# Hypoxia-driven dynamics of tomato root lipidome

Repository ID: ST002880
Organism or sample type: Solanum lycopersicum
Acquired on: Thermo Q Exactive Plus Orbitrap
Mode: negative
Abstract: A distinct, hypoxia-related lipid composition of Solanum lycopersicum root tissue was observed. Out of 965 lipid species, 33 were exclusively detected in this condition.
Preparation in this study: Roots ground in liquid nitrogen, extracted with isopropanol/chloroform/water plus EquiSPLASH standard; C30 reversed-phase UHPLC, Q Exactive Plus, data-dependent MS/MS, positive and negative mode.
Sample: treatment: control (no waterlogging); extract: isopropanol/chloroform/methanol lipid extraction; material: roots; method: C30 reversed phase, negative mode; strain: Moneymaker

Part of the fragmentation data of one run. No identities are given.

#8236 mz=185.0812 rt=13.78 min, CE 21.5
113.0954 9
123.0804 10
125.0959 23
127.8883 9
139.8888 7
140.8987 66
141.0910 100
156.8939 86
167.0704 7
175.0566 6
185.0812 83

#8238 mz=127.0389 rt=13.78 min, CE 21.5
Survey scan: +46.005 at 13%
83.0486 100
99.0074 19
127.0386 51

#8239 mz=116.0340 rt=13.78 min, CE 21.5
70.9064 4
70.9104 5
99.9244 100

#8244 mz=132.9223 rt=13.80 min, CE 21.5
100.9322 8
115.9194 100
116.9195 4
132.9222 21

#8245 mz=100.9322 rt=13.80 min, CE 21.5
99.9243 35
100.9246 32
100.9322 100
100.9616 1
100.9676 1
101.0228 1

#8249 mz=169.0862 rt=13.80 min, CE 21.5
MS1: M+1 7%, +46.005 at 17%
55.9653 2
71.0488 11
80.0087 2
83.0488 3
97.0645 6
111.8422 3
123.0804 4
125.0596 5
125.0959 100
126.0992 4
130.0942 2
140.0658 2
169.0861 37

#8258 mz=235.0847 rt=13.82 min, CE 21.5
71.0640 24
71.0691 87
71.0728 51
71.0762 29
90.9318 43
103.9188 26
106.9276 22
128.9841 46
145.0158 100
146.9584 62
159.9539 21
160.0523 21
173.0120 23
202.9411 25

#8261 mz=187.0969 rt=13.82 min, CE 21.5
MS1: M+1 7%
59.0123 1
125.0959 51
126.0992 2
142.8971 2
143.0699 1
143.8976 3
158.8916 4
159.8928 4
169.0858 2
187.0968 100

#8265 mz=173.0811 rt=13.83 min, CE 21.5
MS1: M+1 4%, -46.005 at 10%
59.0123 5
99.0797 2
99.9242 7
111.0801 62
112.0831 3
115.9195 6
116.9271 8
127.1117 3
129.0907 6
145.0862 3
173.0811 100

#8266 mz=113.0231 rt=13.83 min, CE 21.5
68.9942 100

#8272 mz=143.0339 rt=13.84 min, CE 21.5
52.9991 17
53.0779 18
68.9681 15
70.8906 100
92.1034 16
98.9375 23
99.0438 22
113.9249 79

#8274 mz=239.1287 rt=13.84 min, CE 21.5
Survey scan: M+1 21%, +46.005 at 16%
71.0655 16
71.0710 25
71.0741 18
195.1004 13
195.1386 100
223.0281 45
239.1282 48

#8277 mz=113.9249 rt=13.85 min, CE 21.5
51.0732 3
59.0485 4
65.0852 3
68.9943 100
69.9976 95
70.0282 3
84.8850 4
85.9181 3
97.9300 9
113.9249 76

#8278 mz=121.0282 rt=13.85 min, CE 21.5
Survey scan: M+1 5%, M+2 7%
64.9787 2
94.0284 7
98.0814 2
121.0281 100

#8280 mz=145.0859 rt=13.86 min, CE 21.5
83.0487 14
99.0802 8
99.9244 5
100.9321 37
101.0593 18
101.9323 5
115.9194 100
116.9196 12
116.9271 3
145.0861 13

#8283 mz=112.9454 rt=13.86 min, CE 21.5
68.9943 100

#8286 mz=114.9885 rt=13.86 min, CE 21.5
68.9942 58
71.0488 9
97.9299 14
99.9244 100
114.9882 9

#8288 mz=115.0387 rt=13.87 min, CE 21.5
57.9810 4
59.0122 5
68.9232 100
68.9943 32
71.0487 9
97.9298 6
98.0231 4
99.9243 58
115.0384 5

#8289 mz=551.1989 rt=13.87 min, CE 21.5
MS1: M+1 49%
68.9943 13
71.0679 15
71.0724 32
71.0756 12
112.9843 100

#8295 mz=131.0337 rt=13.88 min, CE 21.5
51.0484 16
69.9597 12
85.0643 37
87.0437 100
113.9249 66
131.0336 48

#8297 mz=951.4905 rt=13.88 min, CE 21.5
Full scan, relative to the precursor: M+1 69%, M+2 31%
71.0649 3
71.0717 11
71.0751 5
90.9321 11
91.9302 14
102.9318 5
105.9457 5
146.9222 38
147.9200 31
148.9373 4
149.9358 100
192.9285 22
193.9261 87
253.8623 3

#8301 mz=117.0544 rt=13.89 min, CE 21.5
71.0487 4
73.0280 33
99.9244 100
100.9246 18
117.0544 8

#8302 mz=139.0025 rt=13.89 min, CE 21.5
111.0077 96
139.0026 100

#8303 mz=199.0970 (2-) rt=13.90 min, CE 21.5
57.2624 15
57.3213 12
71.0660 18
71.0717 46
71.0749 18
103.5172 15
120.7015 13
155.1064 98
156.8936 19
173.8080 14
196.9139 14
199.0972 100
297.9906 14

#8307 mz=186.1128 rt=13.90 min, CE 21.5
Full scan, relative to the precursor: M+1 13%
125.0959 59
142.0944 4
142.1221 2
142.8969 3
158.8923 4
186.1127 100

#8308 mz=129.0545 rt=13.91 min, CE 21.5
52.9918 20
84.9838 29
85.0279 100
101.0230 43
129.0542 58

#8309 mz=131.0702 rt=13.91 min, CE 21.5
51.9639 10
53.9486 13
85.0643 41
87.0436 100
99.9243 15
113.9250 51
131.0703 87

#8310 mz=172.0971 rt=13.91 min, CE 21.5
51.0182 7
59.0124 6
96.8907 8
111.0802 100
123.1110 7
172.0965 90

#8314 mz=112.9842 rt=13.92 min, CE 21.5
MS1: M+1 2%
68.9942 100
112.9842 11

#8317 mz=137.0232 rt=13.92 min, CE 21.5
79.9929 12
93.0330 84
94.0284 12
103.8833 13
119.8531 13
137.0233 100

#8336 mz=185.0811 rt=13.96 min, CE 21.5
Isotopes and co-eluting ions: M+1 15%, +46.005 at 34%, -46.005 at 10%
52.0263 6
97.0644 6
123.0802 15
125.0959 25
140.8989 19
141.0538 6
141.0909 100
156.8939 31
175.0915 7
185.0810 71

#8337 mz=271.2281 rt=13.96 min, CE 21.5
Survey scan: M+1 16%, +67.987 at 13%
219.2307 5
271.2280 100

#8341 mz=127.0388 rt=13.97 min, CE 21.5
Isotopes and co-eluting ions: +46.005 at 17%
83.0487 100
86.9098 24
98.1231 28
123.8905 27
127.0386 46

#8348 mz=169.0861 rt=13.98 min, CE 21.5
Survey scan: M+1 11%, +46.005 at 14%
63.0335 3
71.0487 8
97.0646 4
123.0798 3
125.0596 8
125.0959 100
158.7996 3
169.0861 41

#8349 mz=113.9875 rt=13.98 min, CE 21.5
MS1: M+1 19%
52.9287 6
68.9942 100
69.9976 81
70.0284 8
71.0694 21
71.0733 16
113.9877 20

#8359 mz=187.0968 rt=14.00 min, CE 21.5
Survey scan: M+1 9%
125.0958 51
126.0995 2
142.8975 2
143.0704 2
143.8977 3
158.8909 3
159.8929 4
169.0871 1
187.0969 100

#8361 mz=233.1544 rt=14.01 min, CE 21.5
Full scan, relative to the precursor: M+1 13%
71.0688 3
71.0727 3
83.0483 1
159.0652 3
233.1541 100

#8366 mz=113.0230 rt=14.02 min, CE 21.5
68.9942 100

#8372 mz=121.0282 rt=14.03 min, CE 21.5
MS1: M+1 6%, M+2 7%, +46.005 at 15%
70.3031 13
70.3074 12
76.0908 3
94.0283 9
121.0281 100

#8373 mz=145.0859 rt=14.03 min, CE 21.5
66.9696 3
83.0487 27
95.0712 3
99.0801 18
99.9244 5
100.9321 49
101.0593 25
101.9319 5
115.9194 100
116.9194 8
116.9268 4
127.0383 4
132.9228 3
145.0855 24

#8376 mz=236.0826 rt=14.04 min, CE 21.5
91.9298 25
109.1144 14
174.0082 22
176.0240 88
178.0396 100
236.0833 27

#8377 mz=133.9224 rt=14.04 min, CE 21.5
51.0646 9
68.9875 9
116.9196 100
133.9227 15

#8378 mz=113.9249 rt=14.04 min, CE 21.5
68.9942 100
69.9976 69
97.9298 8
113.9248 63

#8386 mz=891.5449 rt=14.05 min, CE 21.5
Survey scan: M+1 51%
68.9943 18
71.0686 3
71.0726 5
71.0758 2
112.9842 100

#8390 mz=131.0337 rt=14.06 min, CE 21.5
69.0329 10
85.0645 30
87.0436 100
113.9248 46
131.0335 40

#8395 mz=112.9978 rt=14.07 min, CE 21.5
68.9942 100

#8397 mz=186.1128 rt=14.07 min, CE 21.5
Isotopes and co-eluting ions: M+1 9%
125.0959 53
142.8976 2
150.9723 2
158.8923 5
169.0869 2
186.1127 100

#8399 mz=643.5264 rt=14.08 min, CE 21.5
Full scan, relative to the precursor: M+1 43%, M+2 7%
68.9943 14
70.9610 7
112.9842 100

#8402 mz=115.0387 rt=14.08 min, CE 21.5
54.0602 6
68.9942 58
96.8768 6
97.9299 11
99.9243 100

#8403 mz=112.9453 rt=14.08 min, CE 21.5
68.9942 100

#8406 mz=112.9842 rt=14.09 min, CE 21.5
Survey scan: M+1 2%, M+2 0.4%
68.9942 100
112.9842 10

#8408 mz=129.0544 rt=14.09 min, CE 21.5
85.0279 100
101.0230 52
129.0547 36

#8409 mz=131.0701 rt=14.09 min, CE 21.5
85.0644 45
87.0436 100
99.9242 15
113.0228 11
113.9247 40
131.0701 80

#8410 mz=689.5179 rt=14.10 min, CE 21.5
70.0432 9
70.0474 4
100.9321 18
115.9194 38
158.9745 100
253.2172 63
254.2206 44
255.2326 17
256.2364 13
452.2772 3
453.2814 5

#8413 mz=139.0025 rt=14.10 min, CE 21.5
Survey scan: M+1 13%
111.0072 66
139.0033 100

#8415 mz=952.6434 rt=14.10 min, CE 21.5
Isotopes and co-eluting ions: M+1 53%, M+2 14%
68.8851 2
92.9272 8
117.1244 3
146.9215 5
147.9199 9
148.9176 9
149.9357 24
193.9263 16
194.9237 10
227.9302 3
277.2172 91
414.4365 3
474.2611 8
734.4761 100

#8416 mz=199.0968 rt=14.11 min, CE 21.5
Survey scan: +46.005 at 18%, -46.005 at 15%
59.0120 10
71.0693 25
71.0732 28
111.1212 9
137.0957 20
155.1065 100
156.8938 22
199.0975 97

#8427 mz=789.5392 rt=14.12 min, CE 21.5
107.8839 3
255.2323 12
256.2363 16
257.2397 7
279.2333 32
280.2369 47
281.2393 28
282.2420 9
342.9397 3
347.2954 3
573.8959 3
730.5449 6
743.5027 4
789.5383 100

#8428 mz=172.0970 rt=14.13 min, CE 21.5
88.8673 6
111.0802 100
128.0786 11
129.0538 10
155.1366 6
160.9830 7
172.0968 100

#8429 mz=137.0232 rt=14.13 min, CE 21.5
93.0331 100
108.0204 23
137.0234 97

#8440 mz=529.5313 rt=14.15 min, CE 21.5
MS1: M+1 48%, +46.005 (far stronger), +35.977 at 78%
223.2063 2
240.2334 5
241.2167 3
244.2662 4
266.2490 13
270.2822 5
282.2439 2
305.3202 1
481.5114 1
497.5060 3
499.5224 6
529.5330 100

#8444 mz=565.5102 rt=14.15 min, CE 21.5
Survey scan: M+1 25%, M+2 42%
77.0096 20
148.9231 19
295.2867 19
498.3593 22
565.5026 100

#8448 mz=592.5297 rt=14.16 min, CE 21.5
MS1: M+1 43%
61.9869 100
71.0704 12
71.0744 8

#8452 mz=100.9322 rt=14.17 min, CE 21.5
57.0327 1
66.9915 1
100.9321 100

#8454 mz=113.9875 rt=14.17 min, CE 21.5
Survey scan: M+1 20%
65.8949 3
68.9942 100
69.9976 92
70.0281 3
97.9299 8
113.9878 18

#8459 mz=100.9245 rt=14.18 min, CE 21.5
57.0331 3
68.1010 4
92.9839 3
100.9246 100

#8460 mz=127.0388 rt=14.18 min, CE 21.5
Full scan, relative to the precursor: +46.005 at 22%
83.0487 100
99.0073 29
127.0384 77

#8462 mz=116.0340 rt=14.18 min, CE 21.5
73.0281 9
98.0233 5
99.9243 100
100.9243 5

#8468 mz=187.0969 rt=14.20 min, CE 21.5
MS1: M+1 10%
94.0298 1
97.0648 2
99.9248 2
115.9198 1
125.0959 50
126.0991 3
142.8965 3
143.8984 2
158.8924 4
159.8929 5
169.0858 3
187.0969 100

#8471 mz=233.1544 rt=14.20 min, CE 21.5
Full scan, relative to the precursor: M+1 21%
67.8802 1
77.9701 1
113.1468 1
141.1472 1
159.0649 2
233.1541 100

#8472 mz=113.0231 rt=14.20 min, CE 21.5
68.9943 100

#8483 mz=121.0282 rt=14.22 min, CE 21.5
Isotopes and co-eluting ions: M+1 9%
87.1130 2
89.0382 2
94.0284 8
121.0282 100

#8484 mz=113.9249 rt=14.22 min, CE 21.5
59.0490 2
68.9943 100
69.9976 90
97.9302 12
113.9249 73

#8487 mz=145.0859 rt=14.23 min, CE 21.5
83.0487 12
99.0799 6
99.9240 2
100.9322 29
101.0594 10
101.9321 3
115.9194 100
116.9193 11
116.9271 4
145.0860 13

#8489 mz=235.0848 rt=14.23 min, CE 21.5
65.0930 21
90.9321 52
106.9272 28
128.9842 31
145.0159 100
146.9583 58
152.8958 22
158.9050 27
173.0106 38
178.0398 30
205.1221 23
225.1268 23

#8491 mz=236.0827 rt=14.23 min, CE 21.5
71.0686 38
71.0727 24
73.8966 11
91.9298 37
103.9186 24
114.8663 13
174.0082 33
176.0241 100
178.0397 90
192.0537 11
236.0840 28

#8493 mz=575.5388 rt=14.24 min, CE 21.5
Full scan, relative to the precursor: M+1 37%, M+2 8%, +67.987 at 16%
529.5330 100

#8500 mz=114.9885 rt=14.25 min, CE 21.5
68.9942 43
72.0442 3
97.9301 10
98.0234 6
98.8971 3
99.9243 100
114.9891 4

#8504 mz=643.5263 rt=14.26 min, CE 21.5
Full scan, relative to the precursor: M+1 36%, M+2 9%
68.9942 13
112.9842 100

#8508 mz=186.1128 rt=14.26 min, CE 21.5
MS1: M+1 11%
56.0805 2
70.0754 5
70.0796 11
90.9317 2
125.0959 55
142.8974 5
158.8919 5
169.0862 2
186.1127 100

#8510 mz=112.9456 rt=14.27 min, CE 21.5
68.9942 100

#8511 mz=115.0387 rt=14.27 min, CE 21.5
50.0792 3
59.0124 4
68.9942 46
71.0486 6
75.9800 4
97.9299 10
98.0231 4
99.9244 100
115.0390 4

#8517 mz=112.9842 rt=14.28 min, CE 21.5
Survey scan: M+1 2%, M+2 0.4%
68.9942 100
112.9842 9

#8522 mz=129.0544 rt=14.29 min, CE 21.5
66.9270 21
85.0280 100
99.9241 49
101.0230 52
129.0547 39

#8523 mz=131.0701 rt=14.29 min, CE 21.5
59.0125 9
70.0440 61
70.0481 21
85.0643 45
87.0438 82
99.9243 32
113.0234 13
113.9248 100
131.0702 76

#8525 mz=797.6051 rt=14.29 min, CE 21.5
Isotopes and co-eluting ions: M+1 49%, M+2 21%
81.9562 5
241.2170 24
288.2926 78
466.2917 5
737.5836 100

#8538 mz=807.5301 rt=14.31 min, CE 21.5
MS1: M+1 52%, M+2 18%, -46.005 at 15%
111.0679 2
219.1943 2
245.7408 2
335.3353 2
607.6093 2
727.6613 2
807.5295 100

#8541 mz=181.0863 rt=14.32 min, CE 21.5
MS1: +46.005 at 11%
109.0640 9
112.9842 25
136.9825 100
137.0598 19
139.0750 29
164.8881 20
181.0857 66

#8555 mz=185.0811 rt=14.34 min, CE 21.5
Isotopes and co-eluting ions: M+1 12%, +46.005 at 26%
69.9609 5
123.0801 11
125.0960 31
138.8895 7
140.8987 38
141.0909 100
156.8940 67
185.0816 53

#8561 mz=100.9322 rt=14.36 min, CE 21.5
99.9243 34
100.8975 1
100.9246 30
100.9321 100
100.9634 1
101.0230 1

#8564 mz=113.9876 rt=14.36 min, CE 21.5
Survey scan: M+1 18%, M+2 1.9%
68.9942 100
69.9976 95
97.9299 13
113.9878 18
